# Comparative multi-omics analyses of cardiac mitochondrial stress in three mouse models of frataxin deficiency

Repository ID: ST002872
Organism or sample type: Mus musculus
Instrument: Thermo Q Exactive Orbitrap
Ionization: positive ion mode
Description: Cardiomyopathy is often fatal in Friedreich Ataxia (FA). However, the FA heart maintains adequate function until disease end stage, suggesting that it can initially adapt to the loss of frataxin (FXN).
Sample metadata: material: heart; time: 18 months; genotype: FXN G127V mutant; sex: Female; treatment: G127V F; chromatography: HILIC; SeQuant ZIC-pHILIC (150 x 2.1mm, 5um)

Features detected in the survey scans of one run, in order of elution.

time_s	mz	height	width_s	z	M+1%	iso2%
450	340.997	3.8e4	17	-	-	-
450	212.986	3.5e4	15	-	-	-
450	325.019	2.8e4	10	-	-	-
451	239.019	1.3e5	24	-	-	-
451	247.004	1.3e5	21	-	-	-
451	344.985	4.2e4	15	-	-	-
451	337.984	4.2e4	15	-	-	-
451	404.993	3.9e4	13	-	-	-
451	140.046	2.9e4	22	-	-	-
451	184.062	2.8e4	15	-	-	-
451	98.060	2.8e4	27	-	-	-
452	262.982	2.2e5	21	-	-	-
452	339.018	1.7e5	42	-	-	-
452	379.994	8.6e4	21	-	-	-
452	297.007	8.2e4	28	-	-	-
452	304.008	7.9e4	24	-	-	-
452	364.017	7.8e4	19	-	-	-
452	297.991	7.7e4	38	-	-	-
452	338.968	5.0e4	18	-	-	-
452	220.971	4.8e4	13	-	-	-
452	178.134	3.8e4	10	-	-	-
452	302.974	3.7e4	12	-	-	-
452	262.165	3.4e4	17	-	-	-
452	420.970	3.3e4	13	-	-	-
452	223.042	3.3e4	22	-	-	-
452	242.152	3.3e4	32	-	-	-
452	174.076	2.9e4	24	-	-	-
452	224.980	2.9e4	10	-	-	-
452	185.059	2.8e4	57	-	-	-
454	196.108	2.5e5	21	1	9	-
454	122.547	1.1e5	5	-	-	-
454	151.087	9.5e4	40	-	-	-
454	178.086	8.8e4	15	-	-	-
454	179.995	8.2e4	28	-	-	-
454	288.032	6.4e4	14	-	-	-
454	164.107	6.1e4	33	-	-	-
454	186.996	5.7e4	23	-	-	-
454	165.114	5.4e4	79	-	-	-
454	197.009	4.8e4	14	-	-	-
454	204.995	4.2e4	52	-	-	-
454	189.123	3.8e4	15	-	-	-
454	208.025	3.1e4	22	-	-	-
454	181.097	2.9e4	22	-	-	-
454	136.040	2.8e4	60	-	-	-
455	174.113	9.8e4	23	-	-	-
455	211.997	6.3e4	13	-	-	-
455	156.066	3.0e4	24	-	-	-
455	83.063	2.9e4	8	-	-	-
456	138.051	4.9e4	12	-	-	-
456	245.186	4.6e4	15	-	-	-
456	193.002	3.4e4	33	-	-	-
456	170.118	2.9e4	14	-	-	-
458	159.157	5.8e4	78	-	-	-
458	138.059	4.5e4	15	-	-	-
458	326.040	3.2e4	9	-	-	-
459	266.031	1.2e5	13	-	-	-
459	307.008	6.1e4	9	-	-	-
459	291.030	4.4e4	8	-	-	-
459	275.160	4.3e4	13	-	-	-
459	424.064	3.7e4	9	-	-	-
459	367.017	3.6e4	8	-	-	-
460	207.081	9.3e4	61	-	-	-
460	192.102	6.9e4	18	-	-	-
460	157.109	3.2e4	48	-	-	-
460	114.070	3.0e4	20	-	-	-
461	160.037	7.9e4	23	-	-	-
461	100.039	4.2e4	93	-	-	-
461	149.019	4.0e4	13	-	-	-
461	328.114	3.6e4	10	-	-	-
461	366.074	3.4e4	10	-	-	-
461	244.049	3.0e4	9	-	-	-
461	139.998	2.9e4	34	-	-	-
463	292.176	2.9e5	11	1	15	-
463	162.113	2.1e5	17	-	-	-
463	303.065	1.4e5	17	-	-	-
463	144.081	1.3e5	14	-	-	-
463	250.054	9.7e4	12	-	-	-
463	122.547	8.4e4	6	-	-	-
463	326.083	7.7e4	17	-	-	-
463	123.092	7.6e4	39	-	-	-
463	150.051	6.3e4	14	-	-	-
463	288.093	4.5e4	15	-	-	-
463	247.067	3.9e4	20	-	-	-
463	223.129	3.7e4	17	-	-	-
463	284.071	3.4e4	10	-	-	-
463	135.092	3.2e4	41	-	-	-
463	208.133	3.1e4	15	-	-	-
463	325.047	2.8e4	14	-	-	-
464	176.092	2.7e5	15	-	-	-
464	146.060	2.3e5	15	-	-	-
464	342.061	1.2e5	15	-	-	-
464	158.081	1.1e5	17	-	-	-
464	383.088	1.0e5	15	-	-	-
464	118.065	9.9e4	17	-	-	-
464	249.061	9.3e4	18	-	-	-
464	159.092	7.9e4	17	-	-	-
464	304.070	7.1e4	19	-	-	-
464	227.139	6.5e4	46	-	-	-
464	365.128	6.2e4	11	-	-	-
464	130.061	5.8e4	17	-	-	-
464	287.088	5.6e4	19	-	-	-
464	102.034	5.2e4	9	-	-	-
464	170.060	4.3e4	15	-	-	-
464	344.092	3.0e4	9	-	-	-
464	113.048	3.0e4	8	-	-	-
464	234.097	2.9e4	14	-	-	-
465	431.091	5.4e4	9	-	-	-
465	150.092	4.2e4	64	-	-	-
465	245.090	3.7e4	9	-	-	-
465	283.140	3.7e4	8	-	-	-
465	357.152	3.5e4	10	-	-	-
467	509.161	1.7e5	10	1	20	-
467	204.134	1.2e5	17	-	-	-
467	252.108	9.2e4	18	-	-	-
467	277.140	4.2e4	24	-	-	-
467	144.138	4.1e4	67	-	-	-
467	132.081	4.0e4	11	-	-	-
467	160.076	3.1e4	10	-	-	-
468	282.049	3.1e5	11	-	-	-
468	248.027	1.4e5	15	-	-	-
468	392.095	9.7e4	11	-	-	-
468	321.079	7.4e4	13	-	-	-
468	295.057	5.9e4	15	-	-	-
468	274.090	4.9e4	10	-	-	-
468	185.092	4.1e4	81	-	-	-
468	244.080	3.8e4	13	-	-	-
468	239.128	3.3e4	19	-	-	-
468	254.081	3.2e4	13	-	-	-
468	195.088	3.0e4	50	-	-	-
469	220.118	3.6e5	15	1	10	-
469	232.049	3.3e5	15	1	12	15
469	289.053	2.7e5	15	1	13	-
469	270.058	2.4e5	15	-	-	-
469	194.023	1.8e5	15	-	-	-
469	337.056	1.7e5	10	-	-	-
469	359.038	1.4e5	11	-	-	-
469	262.069	1.1e5	11	-	-	-
469	378.083	8.7e4	9	-	-	-
469	273.076	8.2e4	14	-	-	-
469	367.144	7.9e4	11	-	-	-
469	343.061	7.2e4	13	-	-	-
469	414.077	6.6e4	11	-	-	-
469	218.034	4.6e4	59	-	-	-
469	265.139	3.9e4	6	-	-	-
469	371.044	3.8e4	11	-	-	-
469	279.101	3.5e4	14	-	-	-
469	470.130	3.1e4	6	-	-	-
470	180.033	3.3e5	14	-	-	-
470	311.035	2.0e5	15	-	-	-
470	138.092	1.8e5	26	-	-	-
470	180.102	1.3e5	23	-	-	-
470	322.081	5.6e4	14	-	-	-
470	181.015	5.1e4	57	-	-	-
470	172.120	4.8e4	45	-	-	-
470	188.092	4.3e4	14	-	-	-
470	387.021	3.5e4	14	-	-	-
470	164.082	3.3e4	32	-	-	-
470	308.048	3.2e4	9	-	-	-
470	153.077	3.1e4	63	-	-	-
470	253.129	3.0e4	13	-	-	-
472	230.140	9.6e4	68	-	-	-
472	270.009	8.3e4	15	-	-	-
472	229.032	4.2e4	13	-	-	-
472	183.033	3.9e4	54	-	-	-
472	189.124	3.6e4	11	-	-	-
472	83.058	3.2e4	36	-	-	-
472	441.041	3.0e4	6	-	-	-
472	256.028	3.0e4	8	-	-	-
473	254.031	1.8e5	18	-	-	-
473	352.012	7.0e4	18	-	-	-
473	168.066	5.6e4	55	-	-	-
473	174.039	4.9e4	14	-	-	-
473	336.034	4.1e4	18	-	-	-
473	314.010	4.0e4	15	-	-	-
473	427.998	3.8e4	8	-	-	-
473	254.996	3.6e4	15	-	-	-
474	338.087	3.4e4	10	-	-	-
474	216.227	3.1e4	16	-	-	-
475	229.165	1.3e5	62	-	-	-
475	103.123	8.1e4	28	-	-	-
475	148.133	4.3e4	24	-	-	-
475	203.103	4.3e4	11	-	-	-
475	165.058	3.7e4	13	-	-	-
475	234.170	3.2e4	13	-	-	-
475	132.138	3.1e4	19	-	-	-
477	272.197	2.3e5	14	-	-	-
477	188.128	1.0e5	34	-	-	-
477	173.129	6.5e4	19	-	-	-
477	150.078	4.7e4	56	-	-	-
477	175.108	2.8e4	17	-	-	-
478	160.097	3.9e5	14	-	-	-
478	129.102	1.2e5	96	-	-	-
478	218.150	4.7e4	10	-	-	-
478	114.070	3.2e4	10	-	-	-
478	283.123	3.2e4	19	-	-	-
478	192.077	2.9e4	11	-	-	-
479	283.096	8.9e4	11	-	-	-
479	368.978	4.5e4	23	-	-	-
479	330.060	3.1e4	9	-	-	-
480	369.029	7.7e4	22	-	-	-
480	200.122	5.2e4	14	-	-	-
480	353.001	4.1e4	22	-	-	-
482	282.120	2.6e5	20	-	-	-
482	135.003	1.3e5	25	-	-	-
482	244.111	1.0e5	15	-	-	-
482	328.002	5.3e4	23	-	-	-
482	327.018	4.0e4	22	-	-	-
482	161.100	4.0e4	12	-	-	-
482	165.102	3.1e4	53	-	-	-
482	243.065	3.0e4	12	-	-	-
483	236.038	2.3e5	23	-	-	-
483	193.119	2.2e5	16	-	-	-
483	282.026	4.4e4	15	-	-	-
483	198.124	3.3e4	19	-	-	-
484	252.016	2.2e5	23	-	-	-
484	160.133	1.4e5	16	-	-	-
484	277.015	6.5e4	21	-	-	-
484	228.090	3.7e4	11	-	-	-
484	317.083	3.3e4	11	-	-	-
485	292.992	1.2e5	22	-	-	-
485	235.093	1.1e5	16	-	-	-
485	353.051	7.2e4	23	-	-	-
485	339.133	6.0e4	14	-	-	-
485	323.003	4.6e4	17	-	-	-
485	269.081	4.1e4	14	-	-	-
485	224.979	2.9e4	17	-	-	-
487	383.011	8.6e4	19	-	-	-
487	230.034	7.1e4	20	-	-	-
487	398.989	5.3e4	20	-	-	-
487	307.025	5.1e4	16	-	-	-
487	111.092	4.1e4	89	-	-	-
487	166.073	3.8e4	17	-	-	-
487	133.076	3.1e4	35	-	-	-
487	250.981	2.9e4	16	-	-	-
488	120.102	2.9e5	20	-	-	-
488	144.102	2.4e5	17	-	-	-
488	131.082	1.3e5	79	-	-	-
488	211.039	6.1e4	20	-	-	-
488	172.133	6.1e4	47	-	-	-
488	103.050	5.9e4	17	-	-	-
488	252.065	5.9e4	21	-	-	-
488	229.136	3.1e4	9	-	-	-
488	186.149	3.1e4	53	-	-	-
489	166.108	3.2e5	16	1	7	-
489	217.119	6.1e4	17	-	-	-
489	74.024	3.4e4	11	-	-	-
489	197.961	3.2e4	18	-	-	-
489	252.119	3.2e4	10	-	-	-
490	311.041	6.8e4	18	-	-	-
490	333.061	5.4e4	14	-	-	-
490	195.012	5.2e4	23	-	-	-
490	358.012	3.4e4	16	-	-	-
490	371.008	3.4e4	20	-	-	-
491	155.082	1.0e5	28	-	-	-
491	238.987	3.8e4	26	-	-	-
491	238.036	3.7e4	22	-	-	-
491	224.128	3.1e4	17	-	-	-
491	75.055	2.9e4	20	-	-	-
493	182.118	2.1e5	36	1	13	-
493	216.123	1.4e5	13	-	-	-
493	130.123	3.5e4	28	-	-	-
493	181.097	3.3e4	39	-	-	-
494	187.108	1.7e5	15	-	-	-
494	192.123	1.4e5	12	-	-	-
494	273.048	1.2e5	20	-	-	-
494	212.128	9.5e4	32	-	-	-
494	112.087	4.1e4	56	-	-	-
495	94.065	3.7e5	20	1	7	-
495	265.060	2.1e5	13	-	-	-
495	219.134	1.5e5	12	-	-	-
495	171.077	1.1e5	15	-	-	-
495	103.087	6.6e4	83	-	-	-
495	287.042	4.4e4	12	-	-	-
495	271.064	3.9e4	11	-	-	-
495	174.076	3.8e4	41	-	-	-
495	122.060	3.6e4	64	-	-	-
495	114.071	3.4e4	18	-	-	-
496	158.165	2.0e5	55	-	-	-
496	246.095	1.8e5	13	-	-	-
496	215.139	1.7e5	15	-	-	-
496	249.082	1.3e5	13	-	-	-
496	304.063	4.8e4	11	-	-	-
498	189.073	3.2e5	10	-	-	-
498	267.134	1.6e5	11	-	-	-
498	190.108	8.9e4	75	-	-	-
498	194.085	6.2e4	83	-	-	-
498	305.134	5.5e4	11	-	-	-
498	228.028	5.0e4	12	-	-	-
498	113.035	3.8e4	61	-	-	-
498	263.038	3.6e4	9	-	-	-
499	116.066	1.9e5	7	-	-	-
499	241.103	1.8e5	15	-	-	-
499	206.046	1.7e5	13	-	-	-
499	263.085	1.2e5	13	-	-	-
499	279.063	1.1e5	13	-	-	-
499	207.081	9.5e4	18	-	-	-
499	301.106	9.3e4	13	-	-	-
499	119.016	8.1e4	13	-	-	-
499	162.050	5.9e4	9	-	-	-
499	116.064	5.5e4	9	-	-	-
499	211.097	3.6e4	83	-	-	-
499	172.116	3.4e4	36	-	-	-
499	320.040	3.4e4	9	-	-	-
499	182.093	2.8e4	27	-	-	-
500	215.223	1.8e5	74	-	-	-
500	257.081	1.3e5	11	-	-	-
500	299.127	6.6e4	6	-	-	-
500	168.077	6.1e4	29	-	-	-
500	214.056	5.2e4	16	-	-	-
500	353.100	4.5e4	7	-	-	-
500	318.024	4.5e4	16	-	-	-
500	268.061	4.2e4	11	-	-	-
500	147.077	4.2e4	78	-	-	-
500	156.102	3.7e4	84	-	-	-
500	141.102	3.6e4	75	-	-	-
500	139.997	3.4e4	25	-	-	-
501	116.066	3.8e5	6	-	-	-
501	234.077	2.8e5	15	-	-	-
501	203.223	1.2e5	55	-	-	-
501	227.223	9.6e4	71	-	-	-
501	181.020	6.1e4	89	-	-	-
501	213.124	5.5e4	48	-	-	-
501	167.055	5.1e4	100	-	-	-
501	242.152	4.9e4	21	-	-	-
501	331.118	4.7e4	10	-	-	-
501	171.090	4.7e4	10	-	-	-
501	153.102	4.4e4	50	-	-	-
501	147.169	4.3e4	57	-	-	-
501	337.122	3.7e4	5	-	-	-
501	114.062	3.4e4	63	-	-	-
501	180.066	3.3e4	26	-	-	-
503	192.074	3.0e5	11	-	-	-
503	186.087	1.8e5	10	-	-	-
503	176.165	1.2e5	18	-	-	-
503	250.051	7.6e4	11	-	-	-
503	334.105	5.2e4	10	-	-	-
503	327.158	5.1e4	9	-	-	-
503	285.102	4.9e4	12	-	-	-
503	231.134	4.7e4	9	-	-	-
503	129.139	4.3e4	47	-	-	-
503	315.140	4.2e4	9	-	-	-
503	176.071	3.2e4	18	-	-	-
503	98.060	2.8e4	27	-	-	-
504	277.090	1.8e5	11	-	-	-
504	312.123	1.3e5	10	-	-	-
504	310.107	1.3e5	10	-	-	-
504	329.102	1.0e5	11	-	-	-
504	384.144	6.9e4	7	-	-	-
504	386.160	6.8e4	7	-	-	-
504	332.089	5.8e4	11	-	-	-
504	370.182	5.2e4	7	-	-	-
504	112.076	4.5e4	80	-	-	-
504	220.043	4.3e4	11	-	-	-
504	146.981	4.3e4	69	-	-	-
504	227.100	4.3e4	7	-	-	-
504	201.124	4.2e4	53	-	-	-
504	296.042	4.1e4	15	-	-	-
504	420.332	3.9e4	81	-	-	-
504	140.071	3.8e4	15	-	-	-
504	263.136	3.2e4	11	-	-	-
504	252.083	3.2e4	9	-	-	-
504	200.997	3.0e4	10	-	-	-
504	154.086	2.9e4	81	-	-	-
504	196.004	2.8e4	37	-	-	-
505	277.047	2.1e5	16	-	-	-
505	322.055	1.9e5	11	-	-	-
505	160.035	1.6e5	13	-	-	-
505	261.070	1.4e5	17	-	-	-
505	198.087	8.7e4	12	-	-	-
505	198.061	8.0e4	13	-	-	-
505	313.125	7.3e4	12	-	-	-
505	368.167	7.0e4	6	-	-	-
505	351.084	6.0e4	10	-	-	-
505	286.033	5.2e4	17	-	-	-
505	406.126	4.9e4	7	-	-	-
505	154.061	4.4e4	100	-	-	-
505	392.164	4.2e4	6	-	-	-
505	188.092	3.9e4	26	-	-	-
505	107.070	3.7e4	86	-	-	-
505	302.046	3.5e4	12	-	-	-
505	294.130	3.5e4	9	-	-	-
505	337.056	3.3e4	15	-	-	-
505	392.148	3.3e4	12	-	-	-
505	163.076	2.9e4	32	-	-	-
506	284.099	4.1e5	15	-	-	-
506	116.067	3.9e5	10	-	-	-
506	174.149	3.8e5	12	1	9	-
506	152.057	3.7e5	12	-	-	-
506	157.097	3.1e5	15	-	-	-
506	214.039	2.5e5	15	-	-	-
506	152.071	1.7e5	25	-	-	-
506	116.076	1.7e5	12	-	-	-
506	332.076	9.2e4	10	-	-	-
506	98.975	8.6e4	89	-	-	-
506	274.059	6.4e4	15	-	-	-
506	170.081	6.3e4	18	-	-	-
506	390.149	6.0e4	7	-	-	-
506	347.107	5.4e4	7	-	-	-
506	258.082	4.7e4	15	-	-	-
506	140.034	4.2e4	88	-	-	-
